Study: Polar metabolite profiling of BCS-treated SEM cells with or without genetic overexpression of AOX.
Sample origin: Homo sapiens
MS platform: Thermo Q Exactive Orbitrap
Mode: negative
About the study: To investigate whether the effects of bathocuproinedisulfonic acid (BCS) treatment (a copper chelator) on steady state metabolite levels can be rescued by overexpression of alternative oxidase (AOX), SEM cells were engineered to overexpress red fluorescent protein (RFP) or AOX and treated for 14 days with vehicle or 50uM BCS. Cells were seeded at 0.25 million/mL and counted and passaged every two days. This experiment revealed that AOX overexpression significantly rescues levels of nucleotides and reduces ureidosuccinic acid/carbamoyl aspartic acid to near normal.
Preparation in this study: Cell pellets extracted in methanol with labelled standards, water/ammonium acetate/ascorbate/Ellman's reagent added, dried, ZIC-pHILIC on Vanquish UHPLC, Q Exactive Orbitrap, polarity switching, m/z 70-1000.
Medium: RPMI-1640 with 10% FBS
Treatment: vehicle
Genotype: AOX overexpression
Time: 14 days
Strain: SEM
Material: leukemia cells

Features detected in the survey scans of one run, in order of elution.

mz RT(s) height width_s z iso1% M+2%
259.963 259 1.1e6 9 - - -
246.985 259 1.1e6 12 - - -
261.989 259 9.0e5 6 - - -
294.961 261 6.2e5 8 - - -
88.106 262 1.1e6 15 - - -
167.988 262 1.0e6 9 - - -
286.970 262 8.3e5 7 - - -
382.966 264 1.1e6 4 - - -
258.032 264 7.3e5 7 - - -
260.093 265 7.0e5 7 - - -
394.743 266 1.1e6 6 - - -
306.842 268 8.3e5 15 - - -
275.013 269 9.8e5 12 - - -
244.007 269 8.1e5 6 - - -
199.991 271 9.7e5 7 - - -
229.999 271 8.1e5 10 - - -
76.748 271 6.9e5 7 - - -
350.953 272 7.5e5 7 - - -
123.009 277 1.2e6 6 - - -
198.986 277 1.1e6 25 - - -
273.999 278 7.9e5 6 - - -
243.988 279 7.7e5 12 - - -
241.974 280 1.2e6 6 - - -
273.968 283 8.0e5 7 - - -
259.949 284 6.7e5 7 - - -
199.991 284 9.5e5 6 - - -
273.984 286 1.1e6 6 - - -
263.972 286 9.4e5 13 - - -
275.013 290 8.4e5 8 - - -
229.016 290 1.2e6 17 - - -
306.844 290 9.6e5 5 - - -
260.013 295 8.1e5 6 - - -
139.030 296 9.6e5 6 - - -
350.953 297 7.8e5 15 - - -
201.996 299 1.0e6 6 - - -
259.949 300 5.5e5 7 - - -
155.976 300 1.2e6 13 - - -
258.025 309 1.2e6 4 - - -
243.989 310 1.0e6 19 - - -
263.973 310 9.1e5 15 - - -
